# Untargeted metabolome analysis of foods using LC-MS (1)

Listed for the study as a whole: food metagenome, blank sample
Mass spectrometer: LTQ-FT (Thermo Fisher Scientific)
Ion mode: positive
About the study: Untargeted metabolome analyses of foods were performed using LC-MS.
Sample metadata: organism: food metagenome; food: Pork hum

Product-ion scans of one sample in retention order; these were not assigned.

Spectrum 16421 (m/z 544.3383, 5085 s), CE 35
183.997 81
185.120 10
258.071 3
369.257 2
443.263 2
526.393 100
527.428 89

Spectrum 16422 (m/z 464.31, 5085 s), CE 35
275.076 5
310.359 7
374.852 2
428.512 7
432.940 5
446.259 100

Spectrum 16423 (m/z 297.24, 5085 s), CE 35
181.037 3
183.003 3
193.180 3
197.098 5
209.188 3
215.956 3
239.294 12
243.182 2
251.152 4
255.068 7
261.228 3
279.183 100

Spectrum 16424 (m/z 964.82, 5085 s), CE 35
299.093 39
334.355 44
375.741 68
417.410 25
484.069 21
612.482 100
621.565 68
769.932 28
788.446 21
804.745 41
850.314 42
863.470 36
919.829 43
921.746 33
946.349 71
947.165 58

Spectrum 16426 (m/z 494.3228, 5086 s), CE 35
184.065 14
417.380 2
476.478 100
477.485 3

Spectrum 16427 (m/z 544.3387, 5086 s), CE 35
183.974 83
185.127 4
526.373 100
527.499 51

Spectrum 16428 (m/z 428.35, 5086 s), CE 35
151.034 3
267.136 24
369.340 100

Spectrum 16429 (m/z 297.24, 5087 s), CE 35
197.131 7
199.133 3
211.265 3
221.242 4
237.049 3
239.066 6
243.152 2
261.228 3
279.185 100

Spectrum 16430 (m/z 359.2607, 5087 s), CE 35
173.043 3
231.229 3
239.185 2
251.233 7
265.169 9
273.254 3
293.090 3
323.291 8
340.712 10
341.381 100
342.155 2

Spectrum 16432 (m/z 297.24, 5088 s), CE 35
183.082 3
197.141 3
210.997 4
233.236 2
239.173 8
255.177 2
279.216 100

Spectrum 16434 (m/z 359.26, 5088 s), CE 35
233.251 4
243.214 3
247.184 6
251.256 21
265.261 10
318.321 3
340.664 13
341.363 100

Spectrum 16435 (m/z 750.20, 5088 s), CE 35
303.266 22
392.923 26
465.501 24
472.477 9
587.652 14
655.488 21
688.996 17
711.080 36
717.520 73
726.994 65
731.135 100
733.074 20

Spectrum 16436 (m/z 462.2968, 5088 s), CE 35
308.267 34
444.302 100

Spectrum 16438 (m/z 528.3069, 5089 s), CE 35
169.137 3
313.219 6
356.689 7
387.368 42
430.004 3
467.177 3
485.238 2
486.749 5
505.722 3
510.216 100

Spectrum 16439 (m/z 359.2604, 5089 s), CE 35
247.275 2
251.188 18
265.217 5
323.372 2
341.277 100

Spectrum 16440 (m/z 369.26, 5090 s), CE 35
239.181 2
241.116 4
253.160 6
327.031 3
351.229 100

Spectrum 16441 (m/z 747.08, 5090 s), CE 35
271.928 48
386.359 100
424.277 64
445.106 19
605.815 51
632.047 9
633.348 64
660.951 52
703.443 60

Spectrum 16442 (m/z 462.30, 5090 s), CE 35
290.140 6
426.447 3
444.346 100

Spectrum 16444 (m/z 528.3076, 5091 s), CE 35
295.355 4
313.261 2
387.350 54
466.889 3
467.505 8
509.722 14
510.378 100

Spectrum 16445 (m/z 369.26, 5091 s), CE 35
189.234 2
249.250 2
279.331 2
327.228 7
351.231 100
360.113 5

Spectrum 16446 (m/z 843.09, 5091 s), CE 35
363.369 23
414.155 15
450.315 27
639.493 27
683.418 25
726.628 100
727.835 46
779.327 52
796.572 23
824.074 7
825.816 67

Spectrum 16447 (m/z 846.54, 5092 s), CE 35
436.040 5
554.452 7
639.480 2
688.390 3
706.285 3
728.622 32
730.497 6
746.789 2
792.873 10
810.365 53
811.591 2
827.195 3
828.659 100

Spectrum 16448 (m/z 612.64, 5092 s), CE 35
301.374 100
309.034 48
348.800 75
514.623 46
558.588 49
576.305 98
595.515 75
597.539 27

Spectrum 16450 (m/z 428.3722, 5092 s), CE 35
249.147 3
267.117 28
369.224 100

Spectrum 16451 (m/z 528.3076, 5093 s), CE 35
295.341 7
313.346 9
387.331 55
430.396 2
467.011 3
510.264 100

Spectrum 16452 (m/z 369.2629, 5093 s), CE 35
213.120 2
267.155 4
301.142 5
323.067 3
350.761 7
351.386 100

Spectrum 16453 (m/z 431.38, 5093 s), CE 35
199.207 3
268.138 10
269.125 13
273.769 2
315.136 2
359.374 3
371.346 100
372.288 28
393.652 5
395.311 6
413.162 7
414.674 4

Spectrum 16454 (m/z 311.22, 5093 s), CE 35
163.210 2
194.951 4
253.019 6
265.335 6
267.290 4
269.953 3
275.290 9
293.075 100

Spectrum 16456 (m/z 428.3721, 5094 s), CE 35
249.142 3
267.089 32
285.349 4
369.265 100

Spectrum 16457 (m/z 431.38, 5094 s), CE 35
194.001 4
251.991 6
268.004 15
269.033 21
311.676 2
312.666 2
370.380 30
371.309 100
372.317 24
397.689 3
413.236 10
422.437 2

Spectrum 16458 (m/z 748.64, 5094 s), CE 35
389.940 100
402.341 91
464.993 59
533.540 55
690.332 67
695.207 26
702.854 99
704.630 36
712.464 70
721.670 75
730.601 56

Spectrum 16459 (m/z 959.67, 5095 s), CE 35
357.916 100
657.536 41

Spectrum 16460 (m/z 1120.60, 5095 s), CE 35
504.428 52
613.721 37
785.109 65
990.529 100
991.428 66

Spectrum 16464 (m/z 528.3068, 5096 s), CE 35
270.270 9
387.315 25
388.397 42
485.441 2
510.267 45
511.269 100

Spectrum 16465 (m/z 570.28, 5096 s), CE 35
227.214 2
297.144 2
311.114 10
383.097 6
385.210 17
385.840 4
465.246 3
496.831 2
552.161 100
552.975 5

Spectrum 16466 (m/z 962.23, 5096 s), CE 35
445.323 32
534.823 77
634.085 66
747.351 49
822.995 17
906.430 100
925.535 44
944.849 37

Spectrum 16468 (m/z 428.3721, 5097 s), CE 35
139.040 2
151.137 2
267.131 24
268.144 15
285.232 3
369.286 100
370.419 51

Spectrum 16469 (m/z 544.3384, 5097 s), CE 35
184.049 71
526.445 100

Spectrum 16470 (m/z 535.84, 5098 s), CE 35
177.189 16
268.320 5
273.119 3
292.128 12
294.886 9
385.214 7
386.764 5
404.472 7
418.261 23
461.089 6
463.458 19
465.233 70
477.177 13
479.299 35
488.726 4
490.222 7
492.018 8
499.204 14
517.620 100
518.334 78
519.507 15

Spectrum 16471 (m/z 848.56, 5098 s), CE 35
323.258 26
330.148 61
472.446 8
548.106 12
593.045 11
688.611 14
689.214 19
691.199 15
729.299 42
735.137 27
754.258 11
811.455 100
829.477 34
830.438 66
831.477 48
